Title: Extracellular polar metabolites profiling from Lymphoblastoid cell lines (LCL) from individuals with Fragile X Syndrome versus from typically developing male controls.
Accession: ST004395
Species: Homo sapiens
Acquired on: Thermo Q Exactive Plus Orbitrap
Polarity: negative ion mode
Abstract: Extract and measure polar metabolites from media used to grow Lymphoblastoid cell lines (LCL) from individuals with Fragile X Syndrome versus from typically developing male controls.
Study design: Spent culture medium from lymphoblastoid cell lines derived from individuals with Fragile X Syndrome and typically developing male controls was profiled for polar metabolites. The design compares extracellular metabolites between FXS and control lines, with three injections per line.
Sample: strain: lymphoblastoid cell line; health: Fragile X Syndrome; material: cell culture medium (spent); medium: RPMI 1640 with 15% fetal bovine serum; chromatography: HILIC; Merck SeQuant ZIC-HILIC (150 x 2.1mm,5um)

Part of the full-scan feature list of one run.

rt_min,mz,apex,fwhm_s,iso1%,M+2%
0.28,106.040,9.7e6,20,-,-
0.28,109.039,1.9e6,16,-,-
0.50,109.039,2.1e6,9,-,-
0.67,106.040,1.2e7,6,-,-
0.67,121.051,1.0e6,25,-,-
0.70,109.039,2.3e6,16,-,-
0.70,123.055,7.3e5,20,-,-
0.87,105.045,8.2e5,6,-,-
1.01,106.040,1.4e7,13,-,-
1.01,83.024,3.4e6,90,-,-
1.01,121.051,1.0e6,20,6,-
1.08,106.040,1.0e7,4,-,-
1.11,105.045,7.5e5,7,-,-
1.13,90.008,6.8e5,6,-,-
1.25,106.040,1.3e7,12,-,-
1.25,134.035,1.3e6,89,-,-
1.25,121.051,1.2e6,38,5,-
1.25,105.045,1.1e6,16,8,-
1.47,107.035,6.8e6,77,-,-
1.47,105.045,1.0e6,10,-,-
1.50,106.040,1.3e7,20,-,-
1.50,109.039,2.8e6,61,-,-
1.50,123.055,8.4e5,60,-,-
1.79,106.040,1.5e7,19,-,-
1.79,92.024,1.0e6,30,-,-
1.79,105.045,9.6e5,10,-,-
1.86,273.127,4.2e6,8,25,-
1.89,105.045,8.7e5,6,-,-
1.89,259.112,6.0e5,7,23,-
1.89,473.283,5.2e5,9,34,6
1.89,293.178,4.2e5,17,15,-
1.92,325.184,2.4e6,11,19,5
1.92,339.200,7.5e5,10,21,5
1.94,109.039,2.6e6,15,-,-
1.94,265.148,1.3e6,8,14,5
1.94,123.055,9.0e5,103,-,-
1.94,297.153,8.3e5,9,18,5
1.94,80.964,5.9e5,82,-,-
1.94,311.169,1.9e6,9,20,5
1.96,283.264,8.6e6,10,19,2
1.96,303.233,5.4e5,7,24,2
1.96,327.233,4.5e5,8,25,-
1.96,281.249,3.1e6,8,20,1
1.96,279.233,4.6e5,8,17,-
1.98,255.233,1.5e7,9,17,1
1.98,93.033,6.7e5,39,-,-
2.01,248.080,1.5e6,9,30,-
2.01,253.217,7.0e5,8,17,14
2.01,227.201,1.1e6,8,17,-
2.04,236.096,1.1e6,6,10,6
2.06,199.170,9.6e5,9,15,-
2.06,353.049,5.9e5,9,21,4
2.13,171.138,8.0e5,10,12,-
2.15,230.997,1.3e6,7,8,7
2.18,157.122,2.9e6,7,10,-
2.21,498.290,9.3e5,8,31,5
2.23,192.048,2.3e7,7,10,4
2.23,333.092,1.2e7,6,16,4
2.23,584.357,5.9e5,8,30,7
2.23,165.040,4.9e5,9,-,-
2.23,289.102,4.6e6,6,16,4
2.23,667.191,1.5e6,6,37,11
2.23,433.017,8.4e5,6,24,4
2.25,83.024,3.2e6,52,-,-
2.25,109.039,2.5e6,45,-,-
2.25,82.040,7.8e5,71,-,-
2.25,333.593,4.5e5,9,-,-
2.25,641.211,6.7e5,10,32,10
2.27,143.107,2.2e6,7,9,-
2.28,556.326,7.4e5,9,30,5
2.32,307.112,1.4e7,7,15,4
2.32,187.006,3.8e6,9,8,5
2.32,229.134,1.3e6,8,13,-
2.32,370.108,6.6e5,8,16,4
2.35,242.176,5.5e5,6,13,-
2.37,448.307,1.0e6,7,28,4
2.39,129.091,8.7e5,9,-,-
2.46,129.055,9.5e6,7,7,-
2.46,182.045,2.7e6,7,8,-
2.46,115.075,1.0e6,9,8,-
2.46,285.126,7.0e5,5,16,-
2.47,526.166,9.5e6,4,30,4
2.47,262.579,2.3e6,4,30,-
2.47,289.120,1.2e6,4,16,-
2.47,245.129,7.7e5,4,13,-
2.47,372.157,6.7e5,5,20,-
2.47,236.093,5.4e5,5,15,-
2.47,626.091,5.2e5,4,43,11
2.49,145.051,2.1e6,29,-,-
2.49,202.108,1.4e6,6,10,-
2.49,452.096,5.0e5,6,19,9
2.51,213.963,7.9e5,10,-,-
2.54,93.033,7.5e5,57,8,-
2.56,172.991,1.2e6,10,9,4
2.61,146.965,7.1e5,38,-,-
2.68,106.040,1.0e7,9,-,-
2.71,192.066,3.2e6,34,11,-
2.90,188.986,8.8e5,9,6,-
3.00,107.035,5.7e6,31,-,-
3.00,83.024,2.5e6,26,-,-
3.00,134.035,1.1e6,77,9,-
3.00,90.008,9.8e5,186,-,-
3.00,105.045,9.1e5,19,-,-
3.14,178.050,4.2e6,26,9,-
3.19,106.040,1.1e7,20,-,-
3.22,176.020,5.8e5,16,26,-
3.25,353.049,1.1e7,13,21,4
3.31,121.040,8.0e5,22,7,-
3.31,93.033,6.8e5,41,-,-
3.41,134.035,8.1e5,13,-,-
3.53,183.066,1.0e6,15,10,-
3.65,106.040,1.4e7,17,-,-
3.65,109.039,2.7e6,60,-,-
3.65,83.024,2.5e6,67,-,-
3.65,123.055,7.8e5,30,-,-
3.65,107.024,6.0e5,57,-,-
3.77,177.022,4.3e5,16,-,-
3.82,168.066,1.6e6,14,9,-
3.92,106.040,1.3e7,6,6,-
3.92,107.035,6.6e6,105,-,-
3.92,109.039,2.5e6,14,-,-
3.92,121.051,1.2e6,147,-,-
3.92,134.035,1.1e6,42,-,-
3.92,105.045,1.0e6,58,9,71
3.92,82.028,9.7e5,71,-,-
3.92,93.033,6.5e5,19,-,-
3.94,204.066,7.6e5,16,8,-
3.97,111.019,1.0e6,7,-,-
4.06,81.044,6.6e5,175,-,-
4.09,111.019,1.6e6,7,5,3
4.14,87.007,3.4e6,7,-,-
4.21,87.007,6.6e6,4,-,-
4.21,103.039,7.1e5,17,-,-
4.23,289.102,8.6e5,28,15,6
4.26,178.050,4.7e6,19,10,-
4.26,109.039,1.9e6,10,-,-
4.28,106.040,1.0e7,13,-,-
4.28,87.007,6.7e6,13,3,2
4.28,120.056,1.0e6,16,-,-
4.28,134.035,8.6e5,13,-,-
4.38,110.974,6.7e5,14,-,-
4.52,228.126,5.0e6,29,-,-
4.52,389.027,6.0e5,28,23,-
4.52,123.055,5.9e5,27,-,-
4.52,451.028,1.2e6,29,-,-
4.52,318.029,5.5e5,26,-,-
4.54,218.103,1.0e7,23,10,1
4.54,83.024,1.7e6,6,-,-
4.55,273.125,6.7e5,27,18,-
4.55,230.138,6.0e5,29,10,-
4.57,112.050,7.5e5,6,-,-
4.57,117.033,4.9e5,31,-,-
4.57,351.102,4.4e5,26,-,-
4.59,307.112,2.3e7,30,16,4
4.59,229.134,3.9e6,29,-,-
4.59,82.953,5.5e5,16,-,-
4.61,83.024,2.0e6,6,-,-
4.64,703.212,4.9e5,23,-,-
4.69,196.072,8.0e5,23,-,-
4.69,80.964,7.1e5,212,-,-
4.73,166.017,3.1e6,19,4,5
4.73,181.050,2.3e6,20,11,-
4.73,685.201,7.5e5,48,-,-
4.76,112.050,3.3e6,16,5,-
4.83,91.029,1.3e6,9,-,-
4.83,144.066,7.0e5,21,-,-
4.88,89.023,2.7e6,6,-,-
4.90,83.024,2.2e6,16,5,-
4.92,164.071,5.9e6,16,10,-
4.92,145.051,2.5e6,56,-,-
4.92,105.045,9.8e5,43,-,-
4.92,82.028,8.9e5,41,-,-
4.92,123.055,6.9e5,26,-,-
4.92,216.088,6.1e5,24,-,-
4.92,142.050,4.6e5,20,-,-
4.95,116.927,2.8e6,29,-,-
5.00,94.979,2.3e6,62,-,-
5.00,83.024,2.0e6,6,-,-
5.00,194.905,1.1e6,21,-,-
5.02,120.056,1.3e6,39,-,-
5.02,130.040,1.3e6,40,-,-
5.02,121.051,1.2e6,9,-,-
5.07,94.979,3.1e6,24,-,-
5.07,148.051,1.1e6,11,-,-
5.09,90.008,1.1e6,56,-,-
5.11,89.023,3.3e8,6,-,-
5.16,91.039,4.2e5,16,-,-
5.19,89.023,9.0e8,10,-,-
5.19,106.040,1.6e7,6,-,-
5.19,83.024,3.7e6,6,-,-
5.19,109.039,3.3e6,6,-,-
5.19,92.024,1.4e6,6,-,-
5.19,134.035,1.3e6,6,-,-
5.19,136.050,1.2e6,6,-,-
5.19,150.066,1.0e6,4,-,-
5.19,82.040,9.3e5,6,-,-
5.19,124.050,8.9e5,6,-,-
5.19,107.024,8.1e5,6,-,-
5.19,108.019,5.5e5,4,-,-
5.19,149.046,5.4e5,4,-,-
5.19,173.046,4.6e5,6,-,-
5.23,90.026,3.1e7,6,-,-
5.23,89.013,7.1e5,10,-,-
5.26,91.028,5.8e6,6,-,-
5.26,89.032,1.0e6,6,-,-
5.26,243.899,1.0e6,17,-,-
5.28,89.020,7.0e6,9,-,-
5.31,106.040,1.6e7,9,7,-
5.31,186.045,1.2e7,19,7,30
5.31,89.026,6.3e6,14,-,-
5.31,87.007,5.2e6,19,-,-
5.31,145.051,4.3e6,7,-,-
5.31,83.024,3.9e6,6,-,-
5.31,131.035,1.9e6,9,-,-
5.31,157.051,1.7e6,9,-,-
5.31,92.024,1.7e6,6,-,-
5.31,82.028,1.7e6,6,-,-
5.31,146.965,1.7e6,13,-,-
5.31,122.035,1.6e6,6,-,-
5.31,121.051,1.4e6,9,-,-
5.31,71.012,1.4e6,20,-,-
5.31,133.051,1.4e6,7,-,-
5.31,159.067,1.2e6,7,-,-
5.31,163.062,1.2e6,4,-,-
5.31,105.045,1.1e6,9,-,-
5.31,175.062,1.0e6,7,-,-
5.31,147.066,1.0e6,7,-,-
5.31,150.066,1.0e6,7,-,-
5.31,124.050,9.7e5,6,-,-
5.31,110.035,9.2e5,4,-,-
5.31,162.066,7.1e5,7,-,-
5.31,93.008,6.9e5,6,-,-
5.31,107.024,5.7e5,6,-,-
5.31,149.046,5.1e5,7,-,-
5.31,137.035,4.6e5,6,-,-
5.33,187.041,4.5e7,19,8,1
5.33,132.056,3.2e6,9,7,-
5.33,171.067,1.4e6,7,-,-
5.33,221.012,7.9e5,13,-,-
5.33,245.895,4.4e5,17,-,-
5.35,89.023,1.0e9,10,3,1
5.42,89.027,3.4e6,17,-,-
5.42,209.948,1.3e6,13,-,-
5.42,89.051,9.7e5,6,-,-
5.42,103.039,6.8e5,14,-,-
5.45,90.026,1.9e7,4,-,-
5.45,146.965,3.1e6,11,-,-
5.45,161.913,2.1e6,11,-,-
5.45,244.897,5.6e5,8,1,-
5.47,94.979,2.9e6,4,-,-
5.47,76.969,7.6e5,69,-,-
5.47,115.919,6.3e5,9,-,-
5.52,107.035,6.1e6,16,-,-
5.52,131.090,1.4e6,6,-,-
5.54,89.023,1.3e8,7,4,-
5.54,86.023,4.3e5,14,-,-
5.57,213.012,9.1e5,7,-,-
5.57,342.097,4.9e5,20,30,-
5.59,90.008,1.2e6,26,-,-
5.59,146.071,4.4e5,31,-,-
5.64,128.029,3.1e6,11,-,-
5.64,116.927,2.6e6,9,-,-
5.64,228.960,1.9e6,18,-,-
5.64,128.028,1.0e6,7,-,-
5.64,229.958,5.7e5,17,-,-
5.66,90.026,3.3e6,4,-,-
5.66,126.904,3.2e6,13,-,-
5.66,128.038,2.9e6,14,-,-
5.66,150.016,1.1e6,21,-,-
5.66,225.966,1.1e6,20,6,-
5.66,128.019,7.8e5,9,-,-
5.66,93.033,7.4e5,80,-,-
5.66,217.083,5.5e5,18,-,-
5.66,111.019,5.1e5,21,-,-
5.68,98.023,1.1e6,10,-,-
5.68,229.964,4.7e5,14,-,-
5.71,128.034,5.0e8,17,6,1
5.71,89.023,9.2e7,7,3,-
5.71,94.979,4.5e6,16,-,-
5.71,129.031,1.9e6,16,-,-
5.71,100.932,5.5e5,11,-,-
5.71,227.960,2.0e7,20,-,-
5.73,279.060,3.5e6,18,-,-
5.73,257.078,3.1e6,12,11,-
5.76,128.021,6.9e5,7,-,-
5.76,128.049,6.9e5,16,-,-
5.78,107.035,6.0e6,7,4,-
5.78,98.023,1.3e6,11,-,-
5.78,163.062,1.0e6,23,-,-
5.78,124.050,7.1e5,11,-,-
5.78,128.044,7.0e5,13,-,-
5.78,108.019,5.2e5,13,-,-
5.78,95.024,4.9e5,7,-,-
5.80,130.086,3.1e7,33,6,1
5.80,106.040,1.4e7,13,6,2
5.80,131.035,2.1e6,10,-,-
5.80,91.029,1.6e6,17,-,-
5.80,120.056,1.4e6,13,-,-
5.80,118.040,1.3e6,11,-,-
5.80,105.045,1.3e6,8,-,-
5.80,134.035,1.2e6,14,-,-
5.80,148.051,1.0e6,30,-,-
5.80,122.035,1.0e6,14,-,-
5.80,136.051,8.3e5,14,-,-
5.80,144.055,6.6e5,8,-,-
5.80,96.008,6.2e5,18,-,-
5.80,162.066,6.1e5,13,-,-
5.80,172.062,5.5e5,23,-,-
5.80,121.040,5.2e5,7,-,-
5.80,177.077,4.9e5,8,-,-
5.80,189.077,4.7e5,30,-,-
5.80,173.046,4.5e5,18,-,-
5.80,149.046,4.4e5,29,-,-
5.80,213.089,4.3e5,30,-,-
5.83,76.969,1.0e6,24,-,-
5.83,80.964,5.9e5,18,-,-
5.83,100.932,4.4e5,8,-,-
5.90,89.023,5.5e7,6,-,-
5.90,107.035,3.2e6,6,-,-
5.90,144.029,9.8e5,8,-,-
5.90,213.012,7.0e5,10,-,-
5.90,87.007,6.8e5,52,-,-
5.90,121.051,5.8e5,4,-,-
5.92,148.043,1.8e6,13,-,-
5.92,124.990,1.1e6,7,-,-
5.92,126.019,6.5e5,10,-,-
5.94,203.082,1.9e6,14,11,-
5.99,124.990,1.6e6,11,3,5
6.02,146.045,7.6e5,16,-,-
6.02,93.033,6.6e5,17,-,-
6.02,117.927,5.8e5,11,-,-
6.04,89.023,5.0e7,10,0,-
6.06,189.040,4.7e6,16,-,-
6.11,121.049,1.1e6,14,5,-
6.11,117.927,6.4e5,9,-,-
6.14,120.055,9.2e5,7,8,5
6.14,220.975,8.5e5,15,-,-
6.14,82.028,8.2e5,22,-,-
6.16,107.035,5.4e6,25,-,-
6.16,132.056,2.5e6,26,-,-
6.16,109.039,2.3e6,27,-,-
6.16,130.040,9.3e5,25,8,9
6.16,92.024,7.9e5,26,-,-
6.16,136.050,7.4e5,20,-,-
6.23,89.023,3.7e7,9,-,-
6.26,106.040,6.5e6,14,-,-
6.26,120.056,5.8e5,14,-,-
6.26,98.023,4.9e5,13,-,-
6.33,243.062,1.3e6,14,10,2
6.33,121.051,5.0e5,10,-,-
6.40,89.023,3.1e7,9,-,-
6.40,150.017,6.6e5,20,8,18
6.42,151.025,7.8e6,17,6,-
6.42,250.951,1.1e6,17,-,-
6.42,80.964,5.5e5,86,-,-
6.45,121.051,4.8e5,7,-,-
6.47,89.023,2.9e7,12,-,-
6.50,93.033,6.4e5,17,-,-
6.57,121.051,8.1e5,17,-,-
6.57,120.056,7.4e5,14,-,-
6.57,122.035,6.9e5,29,-,-
6.57,133.051,6.7e5,29,-,-
6.59,106.040,8.2e6,16,-,-
6.59,116.070,6.7e6,14,5,-
6.59,194.905,2.8e6,68,-,-
6.59,134.035,7.7e5,17,7,-
6.59,195.905,4.6e5,66,11,-
6.62,130.086,1.8e6,10,-,-
6.64,109.039,1.8e6,30,-,-
6.64,83.024,1.5e6,29,4,-
6.69,93.033,6.3e5,6,-,-
6.74,120.056,6.6e5,9,8,-
6.78,115.058,1.1e6,7,10,-
6.81,179.055,1.1e6,14,-,-
6.81,115.919,4.4e5,19,-,-
6.83,114.055,2.3e7,13,-,-
6.83,94.979,4.1e6,86,-,-
6.83,105.018,7.3e5,16,-,-
6.83,146.965,7.0e5,24,-,-
6.83,93.033,6.4e5,7,-,-
6.83,100.932,5.0e5,11,-,-
6.86,89.023,2.3e7,14,-,-
6.86,130.086,1.7e6,21,-,-
6.86,202.048,4.5e5,17,11,-
6.88,180.066,5.5e6,14,10,1
6.88,151.060,1.9e6,13,5,-
6.88,168.077,4.4e5,14,8,8
6.90,93.033,6.5e5,34,-,-
6.90,121.051,6.1e5,16,-,-
6.90,250.986,5.2e5,14,-,-
6.93,90.026,8.3e5,10,-,-
6.98,89.023,2.0e7,9,-,-
7.07,116.927,5.9e6,79,-,-
7.07,117.927,7.4e5,16,9,-
7.12,135.029,1.5e7,14,4,-
7.12,242.052,6.4e5,9,7,-
7.12,278.981,9.1e5,16,-,-
7.14,80.915,3.3e6,7,-,-
7.14,323.079,1.7e6,14,11,3
7.17,75.007,4.8e5,22,-,-
